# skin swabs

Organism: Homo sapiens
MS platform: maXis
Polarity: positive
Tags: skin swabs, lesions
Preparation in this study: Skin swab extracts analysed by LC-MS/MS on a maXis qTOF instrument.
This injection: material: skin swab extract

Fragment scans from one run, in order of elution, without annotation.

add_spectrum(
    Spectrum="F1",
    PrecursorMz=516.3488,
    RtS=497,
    peaks=[
    (121.098,6),
    (157.120,8),
    (173.152,8),
    (231.196,7),
    (298.230,6),
    (419.371,100),
    (420.373,12),
    (420.391,12),
    (436.401,10),
    (455.335,10)
]
)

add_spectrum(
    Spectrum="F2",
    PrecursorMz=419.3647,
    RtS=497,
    peaks=[
    (89.060,63),
    (133.070,50),
    (153.125,43),
    (177.114,35),
    (195.122,100),
    (225.263,35),
    (255.209,43),
    (365.316,39),
    (379.807,37),
    (414.253,39)
]
)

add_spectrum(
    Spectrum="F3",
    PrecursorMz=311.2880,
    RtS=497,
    peaks=[
    (85.060,24),
    (85.103,26),
    (95.085,31),
    (97.096,24),
    (139.985,37),
    (163.148,67),
    (167.132,42),
    (237.223,27),
    (275.267,100),
    (293.286,69)
]
)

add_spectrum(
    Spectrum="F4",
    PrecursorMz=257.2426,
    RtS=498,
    peaks=[
    (85.098,16),
    (97.100,26),
    (101.057,47),
    (116.967,15),
    (123.113,18),
    (211.203,22),
    (229.217,46),
    (233.905,37),
    (241.138,18),
    (257.244,100)
]
)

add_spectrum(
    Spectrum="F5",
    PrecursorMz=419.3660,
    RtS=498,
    peaks=[
    (127.146,16),
    (177.112,27),
    (181.156,16),
    (195.112,22),
    (289.113,15),
    (355.334,16),
    (365.319,18),
    (383.324,19),
    (384.335,17),
    (419.367,100)
]
)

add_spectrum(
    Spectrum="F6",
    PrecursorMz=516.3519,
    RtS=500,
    peaks=[
    (81.029,11),
    (115.110,27),
    (173.153,27),
    (177.110,12),
    (195.117,11),
    (419.371,100),
    (419.428,9),
    (420.376,26),
    (436.396,24),
    (488.327,9)
]
)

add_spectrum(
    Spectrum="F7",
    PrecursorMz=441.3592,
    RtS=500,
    peaks=[
    (121.101,38),
    (161.144,38),
    (171.127,42),
    (185.117,41),
    (187.146,41),
    (203.177,100),
    (234.011,42),
    (246.192,46),
    (309.282,57),
    (439.346,52)
]
)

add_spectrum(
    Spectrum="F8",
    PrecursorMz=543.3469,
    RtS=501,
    peaks=[
    (89.058,7),
    (101.059,4),
    (127.147,3),
    (133.088,5),
    (221.144,3),
    (239.147,15),
    (463.400,100),
    (464.401,24),
    (465.404,8),
    (541.396,5)
]
)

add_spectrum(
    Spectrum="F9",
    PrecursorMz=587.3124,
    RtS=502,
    peaks=[
    (117.088,31),
    (133.085,67),
    (254.247,21),
    (441.338,22),
    (467.371,40),
    (468.371,33),
    (507.438,100),
    (508.423,34),
    (584.457,22),
    (585.428,30)
]
)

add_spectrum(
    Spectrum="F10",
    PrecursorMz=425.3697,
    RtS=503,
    peaks=[
    (85.063,50),
    (95.085,100),
    (97.109,69),
    (109.110,70),
    (123.119,82),
    (170.153,51),
    (229.215,51),
    (343.307,55),
    (423.375,85),
    (423.399,71)
]
)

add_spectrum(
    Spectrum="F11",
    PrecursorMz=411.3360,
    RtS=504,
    peaks=[
    (109.098,72),
    (137.129,75),
    (139.144,85),
    (141.125,91),
    (198.191,47),
    (226.210,50),
    (301.142,100),
    (338.333,54),
    (394.404,99),
    (395.411,58)
]
)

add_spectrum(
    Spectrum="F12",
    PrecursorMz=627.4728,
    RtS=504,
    peaks=[
    (117.090,16),
    (163.107,14),
    (175.131,17),
    (177.123,14),
    (191.138,19),
    (261.220,82),
    (262.228,13),
    (319.261,100),
    (320.269,16),
    (625.388,15)
]
)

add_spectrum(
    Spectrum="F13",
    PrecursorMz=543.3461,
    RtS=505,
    peaks=[
    (89.058,5),
    (133.084,12),
    (134.092,4),
    (177.129,3),
    (195.124,4),
    (239.149,11),
    (357.335,3),
    (463.397,100),
    (464.401,38),
    (465.408,6)
]
)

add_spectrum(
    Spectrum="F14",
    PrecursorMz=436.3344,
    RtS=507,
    peaks=[
    (83.087,28),
    (98.989,32),
    (113.129,28),
    (149.020,100),
    (167.034,53),
    (279.145,25),
    (280.161,35),
    (373.972,21),
    (391.268,34),
    (393.303,59)
]
)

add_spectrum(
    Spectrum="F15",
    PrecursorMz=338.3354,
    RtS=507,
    peaks=[
    (97.099,13),
    (100.073,8),
    (114.094,5),
    (156.139,10),
    (165.130,4),
    (165.158,7),
    (226.211,5),
    (304.307,5),
    (321.319,9),
    (338.340,100)
]
)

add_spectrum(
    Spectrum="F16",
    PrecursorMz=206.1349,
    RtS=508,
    peaks=[
    (102.051,13),
    (126.085,5),
    (170.120,5),
    (170.977,3),
    (188.072,5),
    (188.129,15),
    (206.137,100)
]
)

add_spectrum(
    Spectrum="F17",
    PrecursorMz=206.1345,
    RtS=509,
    peaks=[
    (76.073,11),
    (102.058,4),
    (123.092,4),
    (136.075,3),
    (170.120,4),
    (188.128,5),
    (206.135,100)
]
)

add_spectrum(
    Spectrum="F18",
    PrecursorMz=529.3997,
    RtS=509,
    peaks=[
    (115.110,4),
    (116.108,3),
    (117.089,33),
    (173.154,10),
    (175.130,15),
    (233.172,11),
    (473.318,3),
    (527.386,3),
    (527.446,3),
    (529.406,100)
]
)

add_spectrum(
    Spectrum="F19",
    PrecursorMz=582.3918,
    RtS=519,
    peaks=[
    (173.152,100),
    (214.156,45),
    (243.175,35),
    (264.191,26),
    (301.219,26),
    (389.252,30),
    (441.299,44),
    (501.362,28),
    (579.925,57),
    (580.457,63)
]
)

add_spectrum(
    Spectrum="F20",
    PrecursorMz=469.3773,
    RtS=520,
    peaks=[
    (115.071,13),
    (131.070,14),
    (195.145,20),
    (272.248,15),
    (298.276,13),
    (385.047,14),
    (394.981,13),
    (422.439,13),
    (466.377,14),
    (469.383,100)
]
)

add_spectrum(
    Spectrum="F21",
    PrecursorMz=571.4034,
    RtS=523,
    peaks=[
    (81.029,36),
    (115.110,82),
    (117.089,37),
    (173.153,100),
    (175.133,20),
    (214.153,34),
    (231.192,38),
    (233.171,22),
    (243.176,15),
    (289.237,14)
]
)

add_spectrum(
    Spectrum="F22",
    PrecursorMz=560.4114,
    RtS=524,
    peaks=[
    (115.078,13),
    (115.109,64),
    (117.089,100),
    (173.152,95),
    (175.131,61),
    (204.150,10),
    (233.174,57),
    (349.270,11),
    (407.301,11),
    (557.443,16)
]
)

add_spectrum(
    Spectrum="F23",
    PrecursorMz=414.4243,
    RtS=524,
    peaks=[
    (97.103,3),
    (111.115,3),
    (255.830,2),
    (352.386,2),
    (366.407,6),
    (396.419,28),
    (397.423,6),
    (398.430,3),
    (412.391,3),
    (414.428,100)
]
)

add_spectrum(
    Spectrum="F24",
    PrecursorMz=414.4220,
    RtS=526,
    peaks=[
    (241.102,6),
    (255.077,5),
    (301.155,6),
    (366.400,18),
    (367.408,9),
    (373.769,6),
    (378.410,27),
    (396.417,100),
    (397.419,34),
    (407.263,6)
]
)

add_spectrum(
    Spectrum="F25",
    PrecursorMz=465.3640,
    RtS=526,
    peaks=[
    (98.985,15),
    (127.144,23),
    (191.100,15),
    (239.173,14),
    (275.163,23),
    (319.112,11),
    (340.197,10),
    (419.303,17),
    (463.284,10),
    (465.366,100)
]
)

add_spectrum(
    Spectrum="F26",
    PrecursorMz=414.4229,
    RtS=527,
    peaks=[
    (80.946,3),
    (97.103,3),
    (352.392,3),
    (366.400,3),
    (367.414,3),
    (378.412,4),
    (396.417,52),
    (397.416,11),
    (412.364,3),
    (414.427,100)
]
)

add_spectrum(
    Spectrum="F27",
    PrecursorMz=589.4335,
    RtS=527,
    peaks=[
    (118.090,4),
    (147.098,4),
    (159.134,4),
    (233.177,6),
    (292.221,4),
    (465.322,4),
    (507.417,4),
    (587.455,4),
    (587.540,5),
    (589.442,100)
]
)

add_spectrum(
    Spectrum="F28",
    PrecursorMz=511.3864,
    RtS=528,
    peaks=[
    (257.246,4),
    (274.804,5),
    (282.274,4),
    (296.352,5),
    (453.279,5),
    (472.386,4),
    (508.577,32),
    (509.419,4),
    (509.580,20),
    (511.393,100)
]
)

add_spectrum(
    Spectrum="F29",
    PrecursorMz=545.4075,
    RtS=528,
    peaks=[
    (97.098,11),
    (117.086,21),
    (123.113,12),
    (124.093,16),
    (125.082,11),
    (212.237,11),
    (265.069,10),
    (306.277,11),
    (543.378,12),
    (545.411,100)
]
)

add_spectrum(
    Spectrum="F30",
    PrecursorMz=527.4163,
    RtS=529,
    peaks=[
    (109.074,91),
    (198.177,93),
    (256.234,82),
    (268.298,96),
    (269.239,100),
    (299.256,89),
    (346.201,87),
    (500.094,84),
    (525.288,100),
    (525.411,82)
]
)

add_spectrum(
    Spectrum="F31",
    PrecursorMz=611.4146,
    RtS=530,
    peaks=[
    (115.110,2),
    (117.091,2),
    (214.150,2),
    (347.280,2),
    (441.292,2),
    (529.378,2),
    (608.517,2),
    (608.954,2),
    (609.443,6),
    (611.420,100)
]
)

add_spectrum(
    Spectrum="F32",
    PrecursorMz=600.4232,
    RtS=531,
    peaks=[
    (81.031,10),
    (115.079,11),
    (115.110,29),
    (117.089,23),
    (173.152,100),
    (214.151,29),
    (231.192,17),
    (233.172,20),
    (243.176,15),
    (429.279,13)
]
)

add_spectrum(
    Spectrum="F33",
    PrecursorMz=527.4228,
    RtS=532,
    peaks=[
    (113.055,78),
    (117.054,61),
    (226.214,55),
    (304.985,52),
    (386.182,51),
    (488.327,53),
    (490.400,57),
    (524.602,100),
    (525.293,58),
    (525.563,58)
]
)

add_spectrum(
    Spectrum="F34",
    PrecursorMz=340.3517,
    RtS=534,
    peaks=[
    (83.086,10),
    (102.091,12),
    (200.146,6),
    (203.058,6),
    (241.902,7),
    (242.845,5),
    (263.188,8),
    (321.323,7),
    (338.355,21),
    (340.357,100)
]
)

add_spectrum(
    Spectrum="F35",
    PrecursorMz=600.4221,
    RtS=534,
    peaks=[
    (115.111,58),
    (117.090,42),
    (173.152,100),
    (175.131,18),
    (185.134,16),
    (214.157,56),
    (231.195,27),
    (233.173,25),
    (243.175,28),
    (429.280,17)
]
)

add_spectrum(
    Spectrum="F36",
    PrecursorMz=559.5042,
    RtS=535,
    peaks=[
    (85.100,78),
    (108.087,73),
    (170.200,74),
    (195.983,67),
    (228.122,100),
    (309.218,66),
    (441.304,78),
    (508.320,66),
    (556.498,59),
    (557.277,59)
]
)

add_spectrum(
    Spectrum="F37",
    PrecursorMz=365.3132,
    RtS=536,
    peaks=[
    (157.101,100),
    (159.113,38),
    (169.097,53),
    (185.132,76),
    (203.177,50),
    (211.148,46),
    (225.160,50),
    (226.169,37),
    (252.186,65),
    (253.197,38)
]
)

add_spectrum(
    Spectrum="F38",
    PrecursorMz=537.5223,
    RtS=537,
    peaks=[
    (280.262,13),
    (281.293,26),
    (282.279,100),
    (283.280,19),
    (299.306,37),
    (453.798,10),
    (471.796,9),
    (489.803,21),
    (535.597,10),
    (537.530,79)
]
)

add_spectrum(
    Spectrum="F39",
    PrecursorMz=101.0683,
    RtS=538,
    peaks=[
    (101.069,100)
]
)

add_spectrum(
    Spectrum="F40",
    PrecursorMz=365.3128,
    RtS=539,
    peaks=[
    (112.986,10),
    (140.064,11),
    (145.106,20),
    (153.161,11),
    (157.092,16),
    (160.919,11),
    (167.143,9),
    (214.166,12),
    (363.187,9),
    (365.317,100)
]
)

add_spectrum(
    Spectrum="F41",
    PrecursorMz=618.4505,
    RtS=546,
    peaks=[
    (115.073,15),
    (115.110,35),
    (117.089,100),
    (173.152,43),
    (175.131,56),
    (176.134,14),
    (233.172,57),
    (234.171,12),
    (349.261,16),
    (407.294,13)
]
)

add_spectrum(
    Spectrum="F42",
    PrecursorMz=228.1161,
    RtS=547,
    peaks=[
    (97.945,12),
    (134.964,12),
    (159.948,5),
    (228.118,100)
]
)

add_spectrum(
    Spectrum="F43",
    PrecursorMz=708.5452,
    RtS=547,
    peaks=[
    (191.129,27),
    (227.195,100),
    (228.208,39),
    (289.090,23),
    (329.958,22),
    (401.351,28),
    (688.584,23),
    (706.521,53),
    (706.734,29),
    (708.550,56)
]
)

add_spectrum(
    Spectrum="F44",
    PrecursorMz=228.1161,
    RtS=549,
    peaks=[
    (96.080,18),
    (142.118,12),
    (211.124,9),
    (228.116,100)
]
)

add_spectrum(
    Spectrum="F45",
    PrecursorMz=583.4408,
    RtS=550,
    peaks=[
    (190.911,66),
    (191.898,45),
    (193.139,57),
    (282.275,87),
    (283.281,50),
    (411.276,45),
    (414.430,99),
    (555.262,50),
    (580.513,100),
    (581.462,48)
]
)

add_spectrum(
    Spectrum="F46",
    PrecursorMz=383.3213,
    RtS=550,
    peaks=[
    (93.064,77),
    (97.066,100),
    (139.116,72),
    (149.093,72),
    (169.095,72),
    (183.123,86),
    (189.126,75),
    (214.167,74),
    (228.119,92),
    (381.230,68)
]
)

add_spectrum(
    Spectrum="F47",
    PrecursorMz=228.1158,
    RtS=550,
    peaks=[
    (144.991,37),
    (145.945,100),
    (161.052,80),
    (212.094,82)
]
)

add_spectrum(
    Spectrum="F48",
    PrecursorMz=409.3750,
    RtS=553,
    peaks=[
    (95.083,52),
    (97.099,54),
    (147.113,42),
    (149.128,40),
    (159.115,100),
    (172.120,37),
    (189.157,48),
    (191.183,41),
    (229.149,40),
    (243.212,67)
]
)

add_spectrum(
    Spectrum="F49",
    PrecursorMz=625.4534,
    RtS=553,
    peaks=[
    (168.104,5),
    (187.132,6),
    (409.238,4),
    (510.432,5),
    (535.642,5),
    (557.686,7),
    (584.397,4),
    (622.029,6),
    (622.436,5),
    (625.463,100)
]
)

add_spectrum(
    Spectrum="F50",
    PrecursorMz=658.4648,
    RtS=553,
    peaks=[
    (81.029,15),
    (115.111,54),
    (117.089,33),
    (173.152,100),
    (231.196,37),
    (233.182,16),
    (243.177,51),
    (289.235,16),
    (301.236,11),
    (330.235,13)
]
)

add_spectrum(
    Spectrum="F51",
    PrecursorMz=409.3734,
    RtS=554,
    peaks=[
    (95.101,86),
    (109.101,74),
    (137.131,90),
    (147.120,100),
    (163.144,82),
    (177.160,100),
    (217.195,92),
    (229.196,83),
    (245.228,81),
    (328.724,68)
]
)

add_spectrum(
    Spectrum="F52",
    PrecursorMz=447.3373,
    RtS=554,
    peaks=[
    (98.984,49),
    (99.116,18),
    (149.023,100),
    (167.032,42),
    (167.059,12),
    (242.050,12),
    (321.203,10),
    (342.983,11),
    (400.135,10),
    (447.343,11)
]
)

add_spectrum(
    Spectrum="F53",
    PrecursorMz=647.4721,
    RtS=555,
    peaks=[
    (101.095,23),
    (115.075,20),
    (115.111,54),
    (117.089,99),
    (173.153,100),
    (174.159,22),
    (175.133,74),
    (233.174,44),
    (644.514,54),
    (645.503,26)
]
)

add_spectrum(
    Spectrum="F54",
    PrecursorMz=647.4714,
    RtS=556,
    peaks=[
    (115.110,54),
    (117.091,46),
    (173.153,100),
    (175.133,50),
    (233.176,32),
    (291.218,17),
    (349.255,17),
    (407.300,17),
    (644.506,25),
    (645.469,26)
]
)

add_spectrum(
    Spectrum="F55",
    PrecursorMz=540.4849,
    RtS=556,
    peaks=[
    (238.251,16),
    (250.253,100),
    (268.263,13),
    (282.277,22),
    (283.280,12),
    (504.474,38),
    (505.479,16),
    (522.488,97),
    (523.487,28),
    (537.531,19)
]
)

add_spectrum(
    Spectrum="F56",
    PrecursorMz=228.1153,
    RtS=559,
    peaks=[
    (123.119,15),
    (168.112,7),
    (174.089,9),
    (177.845,9),
    (177.953,9),
    (183.960,5),
    (193.009,5),
    (210.185,6),
    (228.119,100)
]
)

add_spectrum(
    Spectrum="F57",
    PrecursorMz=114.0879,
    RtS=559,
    peaks=[
    (113.101,23),
    (114.060,4),
    (114.087,100)
]
)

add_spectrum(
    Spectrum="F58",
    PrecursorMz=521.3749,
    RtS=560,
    peaks=[
    (98.983,64),
    (155.038,81),
    (327.259,81),
    (389.090,62),
    (413.297,62),
    (439.230,64),
    (484.210,64),
    (518.367,100),
    (519.390,84),
    (519.412,67)
]
)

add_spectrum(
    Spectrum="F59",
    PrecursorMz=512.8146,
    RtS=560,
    peaks=[
    (225.237,23),
    (226.215,22),
    (236.234,34),
    (252.233,23),
    (264.262,29),
    (449.823,24),
    (474.464,24),
    (492.470,100),
    (493.480,65),
    (509.579,37)
]
)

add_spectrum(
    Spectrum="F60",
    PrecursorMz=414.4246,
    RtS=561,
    peaks=[
    (81.067,5),
    (165.039,4),
    (311.211,4),
    (325.005,6),
    (366.411,11),
    (367.419,8),
    (396.419,27),
    (397.431,8),
    (412.416,4),
    (414.429,100)
]
)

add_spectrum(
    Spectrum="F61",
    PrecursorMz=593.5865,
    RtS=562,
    peaks=[
    (309.325,30),
    (310.311,100),
    (311.315,40),
    (327.334,42),
    (356.086,8),
    (400.403,9),
    (532.482,12),
    (590.392,10),
    (591.058,12),
    (591.466,9)
]
)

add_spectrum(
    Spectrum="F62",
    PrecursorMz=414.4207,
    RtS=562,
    peaks=[
    (97.097,6),
    (107.067,7),
    (366.412,6),
    (371.108,6),
    (378.404,6),
    (395.398,5),
    (396.416,34),
    (397.424,11),
    (412.426,6),
    (414.427,100)
]
)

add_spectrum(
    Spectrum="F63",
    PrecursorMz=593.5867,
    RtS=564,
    peaks=[
    (282.282,12),
    (309.324,42),
    (310.310,100),
    (311.315,20),
    (327.331,13),
    (374.067,8),
    (590.408,8),
    (590.655,9),
    (590.714,9),
    (593.592,81)
]
)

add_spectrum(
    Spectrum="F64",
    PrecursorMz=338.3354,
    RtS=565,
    peaks=[
    (113.054,27),
    (155.049,23),
    (201.941,25),
    (212.121,28),
    (213.205,20),
    (241.235,25),
    (255.150,31),
    (280.057,29),
    (299.261,30),
    (338.339,100)
]
)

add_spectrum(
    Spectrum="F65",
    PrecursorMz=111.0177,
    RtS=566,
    peaks=[
    (88.005,100),
    (91.007,49)
]
)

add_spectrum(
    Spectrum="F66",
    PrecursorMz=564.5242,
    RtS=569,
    peaks=[
    (146.113,85),
    (183.964,69),
    (228.119,100),
    (229.120,85),
    (280.284,65),
    (299.306,79),
    (310.307,97),
    (544.501,87),
    (545.511,65),
    (562.419,67)
]
)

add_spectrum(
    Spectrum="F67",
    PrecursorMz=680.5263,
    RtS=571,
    peaks=[
    (175.129,52),
    (204.155,39),
    (206.171,42),
    (233.175,46),
    (293.234,39),
    (676.758,44),
    (677.432,36),
    (677.498,38),
    (677.768,100),
    (678.651,61)
]
)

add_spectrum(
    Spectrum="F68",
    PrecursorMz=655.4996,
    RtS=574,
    peaks=[
    (85.098,86),
    (133.080,85),
    (265.999,80),
    (285.239,96),
    (295.063,88),
    (323.261,86),
    (505.335,91),
    (570.893,75),
    (588.592,88),
    (589.237,100)
]
)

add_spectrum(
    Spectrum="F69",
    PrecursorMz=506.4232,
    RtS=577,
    peaks=[
    (127.147,63),
    (183.208,83),
    (184.212,55),
    (208.982,48),
    (221.190,65),
    (228.118,66),
    (254.250,100),
    (314.790,53),
    (355.152,51),
    (420.816,63)
]
)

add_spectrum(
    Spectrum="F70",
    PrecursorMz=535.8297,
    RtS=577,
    peaks=[
    (274.801,45),
    (282.278,100),
    (290.792,57),
    (318.784,32),
    (363.787,36),
    (381.799,43),
    (408.784,47),
    (471.794,49),
    (489.804,58),
    (512.818,34)
]
)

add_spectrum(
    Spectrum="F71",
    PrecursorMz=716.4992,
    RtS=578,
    peaks=[
    (115.111,88),
    (173.155,100),
    (175.136,26),
    (233.178,23),
    (243.172,37),
    (272.196,47),
    (272.697,38),
    (347.285,34),
    (387.269,25),
    (712.988,22)
]
)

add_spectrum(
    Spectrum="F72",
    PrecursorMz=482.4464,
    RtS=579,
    peaks=[
    (226.214,100),
    (227.216,19),
    (228.122,5),
    (244.227,63),
    (245.230,23),
    (248.797,6),
    (254.248,23),
    (272.257,10),
    (273.264,9),
    (282.281,13)
]
)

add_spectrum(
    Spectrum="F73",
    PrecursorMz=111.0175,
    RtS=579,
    peaks=[
    (97.999,100),
    (111.021,94)
]
)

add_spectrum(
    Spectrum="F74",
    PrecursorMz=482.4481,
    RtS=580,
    peaks=[
    (198.184,7),
    (216.191,7),
    (226.216,100),
    (227.219,17),
    (244.227,85),
    (245.230,15),
    (254.252,15),
    (272.256,7),
    (282.272,11),
    (451.814,6)
]
)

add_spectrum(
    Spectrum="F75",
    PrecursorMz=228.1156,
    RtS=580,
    peaks=[
    (169.082,100)
]
)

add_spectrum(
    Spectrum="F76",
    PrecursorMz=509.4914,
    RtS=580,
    peaks=[
    (226.219,61),
    (254.247,100),
    (255.250,38),
    (265.199,44),
    (282.276,62),
    (310.307,42),
    (311.319,41),
    (448.991,38),
    (489.816,34),
    (507.334,40)
]
)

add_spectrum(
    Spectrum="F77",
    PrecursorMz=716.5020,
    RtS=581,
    peaks=[
    (101.094,26),
    (115.109,44),
    (117.094,18),
    (173.151,100),
    (214.163,19),
    (231.190,25),
    (243.177,25),
    (272.200,19),
    (347.282,21),
    (713.558,22)
]
)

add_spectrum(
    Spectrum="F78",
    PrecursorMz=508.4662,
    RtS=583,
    peaks=[
    (155.026,7),
    (174.991,7),
    (183.206,12),
    (224.024,7),
    (226.213,100),
    (244.226,23),
    (308.286,10),
    (443.296,7),
    (461.306,8),
    (469.354,11)
]
)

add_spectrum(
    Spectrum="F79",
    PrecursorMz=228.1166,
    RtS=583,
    peaks=[
    (126.962,13),
    (129.090,20),
    (145.949,16),
    (185.074,7),
    (228.118,100)
]
)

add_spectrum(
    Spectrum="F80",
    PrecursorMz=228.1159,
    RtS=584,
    peaks=[
    (145.953,12),
    (163.960,13),
    (181.974,17),
    (228.117,100)
]
)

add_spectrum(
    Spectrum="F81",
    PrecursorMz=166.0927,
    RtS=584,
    peaks=[
    (120.959,13),
    (124.082,100),
    (125.069,41),
    (148.094,37)
]
)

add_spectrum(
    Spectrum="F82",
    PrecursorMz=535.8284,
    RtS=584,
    peaks=[
    (282.276,39),
    (283.280,35),
    (318.790,46),
    (361.789,38),
    (363.787,44),
    (408.779,41),
    (453.786,30),
    (471.798,60),
    (489.803,100),
    (512.827,27)
]
)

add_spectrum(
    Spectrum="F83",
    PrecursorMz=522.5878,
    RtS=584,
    peaks=[
    (233.162,6),
    (240.237,8),
    (296.327,14),
    (297.336,9),
    (299.354,7),
    (455.958,8),
    (465.324,8),
    (520.476,8),
    (520.581,13),
    (522.594,100)
]
)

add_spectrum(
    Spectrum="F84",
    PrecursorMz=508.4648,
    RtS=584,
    peaks=[
    (199.003,40),
    (226.219,67),
    (254.245,100),
    (274.268,38),
    (282.282,41),
    (461.306,49),
    (466.317,41),
    (469.372,37),
    (488.523,39),
    (508.465,38)
]
)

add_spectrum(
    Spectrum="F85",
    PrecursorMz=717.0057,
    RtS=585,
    peaks=[
    (115.110,57),
    (117.111,20),
    (173.151,100),
    (233.175,20),
    (301.220,21),
    (371.242,20),
    (501.331,20),
    (601.424,22),
    (713.550,49),
    (714.555,41)
]
)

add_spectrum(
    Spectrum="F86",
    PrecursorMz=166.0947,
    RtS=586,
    peaks=[
    (126.089,12),
    (150.073,15),
    (164.090,8),
    (166.097,100)
]
)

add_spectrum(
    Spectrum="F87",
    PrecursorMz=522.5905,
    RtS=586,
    peaks=[
    (98.982,7),
    (107.088,8),
    (209.011,7),
    (240.230,6),
    (274.004,6),
    (395.005,6),
    (423.164,7),
    (462.289,6),
    (520.584,18),
    (522.594,100)
]
)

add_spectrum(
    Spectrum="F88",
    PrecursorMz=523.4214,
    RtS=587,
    peaks=[
    (219.122,4),
    (240.231,4),
    (271.224,3),
    (293.217,4),
    (298.344,3),
    (322.148,2),
    (485.003,2),
    (496.983,3),
    (521.577,3),
    (523.429,100)
]
)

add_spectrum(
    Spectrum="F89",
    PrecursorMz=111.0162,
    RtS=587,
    peaks=[
    (90.507,67),
    (92.699,35),
    (99.514,100)
]
)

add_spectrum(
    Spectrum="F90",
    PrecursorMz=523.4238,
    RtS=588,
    peaks=[
    (93.961,52),
    (129.056,54),
    (135.112,42),
    (147.116,45),
    (228.116,57),
    (270.314,100),
    (297.333,39),
    (330.841,64),
    (488.084,40),
    (521.586,48)
]
)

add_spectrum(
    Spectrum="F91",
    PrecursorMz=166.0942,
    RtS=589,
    peaks=[
    (124.082,13),
    (166.095,100)
]
)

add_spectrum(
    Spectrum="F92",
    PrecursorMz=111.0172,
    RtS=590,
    peaks=[
    (97.011,55),
    (111.020,100)
]
)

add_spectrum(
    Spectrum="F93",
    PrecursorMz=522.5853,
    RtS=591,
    peaks=[
    (101.061,99),
    (228.117,100),
    (230.876,79),
    (324.101,71),
    (357.079,80),
    (369.877,63),
    (371.004,81),
    (425.353,63),
    (475.422,78),
    (520.603,87)
]
)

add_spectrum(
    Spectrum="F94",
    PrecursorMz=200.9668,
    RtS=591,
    peaks=[
    (135.967,19),
    (137.961,31),
    (143.977,54),
    (182.962,100)
]
)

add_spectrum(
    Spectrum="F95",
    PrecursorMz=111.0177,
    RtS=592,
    peaks=[
    (100.014,25),
    (111.020,100)
]
)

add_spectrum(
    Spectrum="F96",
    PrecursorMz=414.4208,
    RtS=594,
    peaks=[
    (125.083,12),
    (208.900,14),
    (212.137,10),
    (228.122,20),
    (239.134,11),
    (289.099,13),
    (377.959,9),
    (394.455,8),
    (396.422,58),
    (414.425,100)
]
)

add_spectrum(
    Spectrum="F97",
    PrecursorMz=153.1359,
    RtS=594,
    peaks=[
    (110.071,18),
    (111.052,7),
    (112.088,13),
    (135.925,9),
    (153.137,100)
]
)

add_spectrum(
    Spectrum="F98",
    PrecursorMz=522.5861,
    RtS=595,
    peaks=[
    (191.059,60),
    (200.850,92),
    (228.116,62),
    (270.306,100),
    (406.980,61),
    (463.723,56),
    (483.397,56),
    (506.673,60),
    (520.586,88),
    (520.627,80)
]
)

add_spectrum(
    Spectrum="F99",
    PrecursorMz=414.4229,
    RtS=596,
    peaks=[
    (111.117,14),
    (185.037,12),
    (218.917,18),
    (228.118,11),
    (341.868,11),
    (366.396,15),
    (366.408,15),
    (378.409,11),
    (396.422,100),
    (397.420,38)
]
)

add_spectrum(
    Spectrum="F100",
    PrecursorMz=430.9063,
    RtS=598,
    peaks=[
    (158.959,23),
    (212.014,17),
    (218.016,13),
    (226.949,100),
    (247.019,18),
    (275.126,15),
    (356.829,18),
    (363.836,19),
    (384.829,15),
    (429.137,13)
]
)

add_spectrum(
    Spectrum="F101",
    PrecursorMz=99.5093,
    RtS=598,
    peaks=[
    (74.936,7),
    (80.946,10),
    (82.993,7),
    (83.994,8),
    (86.999,7),
    (88.002,100),
    (90.008,16),
    (90.947,10),
    (97.011,16),
    (98.005,33)
]
)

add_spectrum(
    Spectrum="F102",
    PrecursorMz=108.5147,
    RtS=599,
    peaks=[
    (82.996,21),
    (86.007,17),
    (87.003,58),
    (88.004,18),
    (89.005,7),
    (89.067,4),
    (90.065,3),
    (90.947,34),
    (97.014,16),
    (98.012,100)
]
)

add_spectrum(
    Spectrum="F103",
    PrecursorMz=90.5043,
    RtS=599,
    peaks=[
    (77.997,8),
    (78.998,19),
    (79.994,27),
    (84.069,2),
    (84.956,6),
    (87.005,14),
    (88.003,100),
    (89.001,22)
]
)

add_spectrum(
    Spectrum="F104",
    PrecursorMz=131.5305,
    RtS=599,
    peaks=[
    (91.008,18),
    (92.004,13),
    (111.020,100),
    (113.976,10),
    (116.969,9),
    (120.024,15),
    (120.964,20),
    (121.967,9),
    (124.966,10),
    (126.962,9)
]
)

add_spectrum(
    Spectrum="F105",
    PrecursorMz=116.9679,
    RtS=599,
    peaks=[
    (74.937,20),
    (76.934,20),
    (92.946,19),
    (97.953,9),
    (97.965,20),
    (108.957,41),
    (116.970,100)
]
)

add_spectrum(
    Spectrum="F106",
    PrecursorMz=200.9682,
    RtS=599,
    peaks=[
    (114.958,33),
    (155.975,36),
    (158.965,35),
    (160.945,38),
    (161.976,28),
    (176.975,60),
    (177.977,32),
    (178.959,100),
    (182.960,39),
    (196.969,33)
]
)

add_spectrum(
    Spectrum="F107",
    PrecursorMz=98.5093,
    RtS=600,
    peaks=[
    (77.997,12),
    (78.998,35),
    (79.997,7),
    (82.996,14),
    (87.004,100),
    (88.002,19),
    (89.044,7),
    (91.986,8),
    (96.008,13),
    (97.007,14)
]
)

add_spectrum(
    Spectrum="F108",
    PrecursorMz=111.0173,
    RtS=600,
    peaks=[
    (77.997,13),
    (87.002,33),
    (88.003,20),
    (90.007,21),
    (91.006,18),
    (97.007,30),
    (99.012,55),
    (100.012,29),
    (109.019,11),
    (111.019,100)
]
)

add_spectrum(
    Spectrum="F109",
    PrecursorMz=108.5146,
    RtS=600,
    peaks=[
    (77.999,50),
    (81.938,21),
    (83.003,31),
    (86.003,22),
    (87.003,100),
    (96.999,33),
    (97.952,24),
    (98.012,71),
    (99.004,21),
    (99.946,36)
]
)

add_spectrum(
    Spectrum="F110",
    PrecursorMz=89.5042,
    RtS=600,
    peaks=[
    (77.997,32),
    (78.083,3),
    (79.991,7),
    (82.995,7),
    (87.004,100),
    (88.004,24)
]
)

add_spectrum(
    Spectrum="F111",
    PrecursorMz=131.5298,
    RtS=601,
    peaks=[
    (90.905,22),
    (111.017,83),
    (112.015,27),
    (113.961,100),
    (116.966,20),
    (117.942,23),
    (119.010,18),
    (120.961,13),
    (121.961,18),
    (124.961,26)
]
)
